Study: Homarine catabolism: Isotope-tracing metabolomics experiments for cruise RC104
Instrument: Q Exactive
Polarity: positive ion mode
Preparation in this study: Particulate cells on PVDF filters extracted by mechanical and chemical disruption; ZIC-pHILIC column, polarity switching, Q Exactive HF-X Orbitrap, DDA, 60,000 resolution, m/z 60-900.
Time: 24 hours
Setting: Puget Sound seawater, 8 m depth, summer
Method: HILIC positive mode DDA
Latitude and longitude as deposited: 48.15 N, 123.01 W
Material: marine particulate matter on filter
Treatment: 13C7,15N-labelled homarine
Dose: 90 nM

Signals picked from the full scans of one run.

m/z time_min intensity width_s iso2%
76.0763 22.99 5.7e3 14 -
99.9877 23.01 1.0e4 71 -
259.9388 23.01 8.4e3 50 -
245.0197 23.01 7.4e3 40 -
297.9480 23.04 1.4e4 62 -
240.9186 23.04 1.2e4 68 -
274.9979 23.04 1.1e4 49 -
140.1262 23.04 9.1e3 55 -
281.9451 23.04 8.9e3 55 -
158.9860 23.04 8.4e3 10 -
94.5472 23.04 8.2e3 30 -
214.9394 23.06 4.1e4 90 -
161.0501 23.06 2.7e4 104 -
236.0739 23.06 2.3e4 76 -
198.9619 23.06 1.9e4 84 -
73.0784 23.06 7.2e3 25 -
274.9061 23.09 1.3e4 62 -
271.9309 23.09 1.2e4 31 -
201.0300 23.09 1.0e4 29 -
213.2817 23.09 1.0e4 12 -
214.9016 23.09 9.6e3 12 -
156.9454 23.09 8.4e3 138 -
377.8964 23.09 6.9e3 21 -
142.0517 23.11 3.4e4 318 -
247.9830 23.11 2.1e4 52 -
300.9653 23.11 2.1e4 54 -
247.9603 23.11 1.8e4 43 -
148.9434 23.11 1.5e4 50 -
104.9081 23.11 1.1e4 65 -
167.0127 23.11 9.9e3 34 -
215.1454 23.11 9.2e3 25 -
290.9753 23.11 9.1e3 48 -
270.8969 23.11 7.6e3 56 -
223.0501 23.11 6.7e3 13 -
214.0315 23.11 6.6e3 76 -
149.1172 23.11 6.3e3 12 -
88.0221 23.11 6.2e3 33 -
102.0134 23.13 2.8e4 79 -
263.9605 23.13 2.2e4 55 -
245.9273 23.13 1.4e4 45 -
406.9169 23.13 9.7e3 58 -
84.0119 23.13 7.8e3 48 -
193.1335 23.13 7.0e3 19 -
219.9707 23.15 4.3e4 63 -
174.9470 23.15 3.4e4 59 -
101.9846 23.15 3.3e4 119 -
125.0709 23.15 2.1e4 12 -
181.0307 23.15 1.8e4 32 -
131.0815 23.15 1.7e4 132 -
172.9584 23.15 1.6e4 46 -
178.9686 23.15 1.6e4 58 -
405.8828 23.15 1.4e4 57 -
283.9538 23.15 1.1e4 53 -
315.9206 23.15 1.0e4 36 -
254.9193 23.15 9.6e3 58 -
231.9828 23.15 9.1e3 62 -
218.9746 23.15 8.7e3 46 -
146.0811 23.15 6.4e3 39 -
217.0074 23.18 2.4e4 59 -
256.9755 23.18 2.3e4 52 -
204.9009 23.18 2.1e4 42 -
240.9980 23.18 1.5e4 52 -
255.9415 23.18 1.5e4 55 -
192.9576 23.18 1.3e4 59 -
347.8925 23.18 1.3e4 113 -
206.9339 23.18 1.1e4 48 -
218.9840 23.18 1.1e4 65 -
321.9007 23.18 1.1e4 45 -
327.9435 23.18 9.8e3 33 -
195.9828 23.18 8.7e3 51 -
189.9699 23.18 7.6e3 37 -
253.9647 23.18 7.5e3 48 -
313.0000 23.18 7.1e3 44 -
378.9049 23.18 6.5e3 21 -
465.8763 23.18 6.2e3 29 -
324.8764 23.18 6.1e3 6 -
60.0645 23.18 5.8e3 21 -
328.9776 23.20 1.5e4 34 -
132.9659 23.20 1.3e4 45 -
236.8934 23.20 1.2e4 17 -
259.9629 23.20 8.7e3 49 -
221.9203 23.20 8.0e3 72 -
392.8552 23.20 7.3e3 8 -
343.9212 23.20 7.1e3 14 -
97.0080 23.20 6.5e3 14 -
134.9257 23.20 6.2e3 12 -
333.9068 23.20 6.0e3 15 -
184.1808 23.20 5.8e3 12 -
175.9810 23.22 3.7e4 56 -
263.9102 23.22 2.1e4 77 -
173.9924 23.22 1.8e4 47 -
337.8782 23.22 1.5e4 51 -
403.8499 23.22 1.2e4 88 -
314.8865 23.22 1.1e4 41 -
249.9489 23.22 7.2e3 36 -
299.9431 23.22 6.5e3 54 -
211.9519 23.25 3.7e4 469 -
154.9477 23.25 3.2e4 47 -
141.1385 23.25 2.9e4 82 -
239.9640 23.25 2.6e4 45 -
199.0060 23.25 1.3e4 48 -
159.1128 23.25 9.6e3 71 -
188.9233 23.25 9.6e3 34 -
361.8931 23.25 8.9e3 56 -
361.9190 23.25 8.4e3 37 -
362.8233 23.25 8.4e3 49 -
409.8803 23.25 8.3e3 28 -
215.9491 23.25 8.1e3 48 -
244.9345 23.25 6.1e3 8 -
143.0484 23.27 4.1e4 89 -
216.0960 23.27 3.9e4 45 -
141.0138 23.27 1.7e4 165 -
284.9877 23.27 1.5e4 36 -
219.9892 23.27 7.8e3 22 -
193.9917 23.27 6.9e3 26 -
333.9306 23.27 6.5e3 26 -
110.0603 23.29 7.1e3 145 -
124.0377 23.29 7.0e3 33 -
82.0143 23.32 4.0e4 75 -
144.0429 23.32 2.0e4 135 -
181.0308 23.32 1.4e4 18 -
425.8577 23.32 1.3e4 44 -
168.0437 23.32 9.1e3 75 -
255.9533 23.32 8.2e3 55 -
143.0107 23.33 4.6e4 535 -
303.9286 23.33 1.5e4 36 -
381.8679 23.33 1.0e4 39 -
99.0920 23.33 8.1e3 23 -
98.9888 23.33 7.2e3 37 -
158.9860 23.33 6.2e3 16 -
339.2639 23.36 5.2e4 5 -
281.9207 23.36 2.6e4 49 -
196.9752 23.36 1.1e4 45 -
157.9794 23.36 1.0e4 54 -
171.9929 23.36 1.0e4 7 -
197.9719 23.36 9.2e3 85 -
167.0469 23.36 8.7e3 66 -
115.9643 23.36 8.2e3 41 -
109.1015 23.36 8.0e3 23 -
173.0168 23.36 6.2e3 18 -
392.2872 23.38 1.0e4 20 -
98.9951 23.41 3.1e4 105 -
280.8867 23.41 1.4e4 80 -
222.9170 23.41 1.2e4 64 -
469.8216 23.41 1.0e4 53 -
285.1998 23.41 6.8e3 18 -
125.0709 23.43 2.3e4 15 -
179.0637 23.43 6.9e3 30 -
226.0530 23.43 6.5e3 18 -
422.8943 23.45 7.5e3 42 -
144.1018 23.45 7.3e3 20 -
258.9286 23.45 5.8e3 26 -
346.8584 23.47 1.5e4 41 -
95.0400 23.47 1.5e4 61 -
453.8441 23.47 1.1e4 50 -
181.9388 23.47 9.8e3 31 -
236.8934 23.47 6.7e3 22 -
170.9253 23.50 4.9e4 68 -
145.9343 23.50 1.2e4 36 -
121.0190 23.50 9.5e3 51 -
273.9598 23.50 9.5e3 19 -
73.0782 23.50 8.3e3 19 -
159.0077 23.52 3.2e4 71 -
96.0240 23.52 1.5e4 51 -
102.0666 23.52 9.3e3 121 -
220.9194 23.54 5.0e4 136 -
216.0960 23.54 4.9e4 12 -
194.9403 23.54 9.8e3 63 -
83.0151 23.54 6.6e3 34 -
276.8857 23.57 1.1e4 113 -
238.9543 23.57 5.9e3 14 -
208.1908 23.59 1.0e4 46 -
362.8975 23.59 7.8e3 20 -
98.0604 23.59 7.6e3 60 -
276.8895 23.59 5.8e3 20 -
77.0392 23.61 2.4e4 12 -
163.0293 23.61 1.3e4 71 -
368.8662 23.61 1.2e4 51 -
196.9668 23.61 1.0e4 75 -
111.1171 23.61 7.6e3 23 -
236.0740 23.64 3.3e4 45 -
412.8301 23.64 1.8e4 23 -
73.0403 23.64 1.2e4 107 -
234.1335 23.64 9.4e3 31 -
450.7861 23.64 6.6e3 7 -
218.9487 23.66 2.2e4 256 -
340.8775 23.66 7.7e3 8 -
210.9178 23.66 7.4e3 48 -
177.9763 23.66 6.8e3 33 -
187.1262 23.66 6.3e3 14 -
328.8981 23.66 6.1e3 12 -
302.8687 23.68 5.0e4 51 -
137.0501 23.68 1.7e4 42 -
99.9710 23.68 1.6e4 59 -
304.9016 23.68 1.2e4 31 -
143.0301 23.68 1.2e4 51 -
112.0889 23.68 7.6e3 25 -
151.0964 23.68 7.5e3 27 -
436.3417 23.68 6.4e3 16 -
260.9119 23.70 4.8e4 70 -
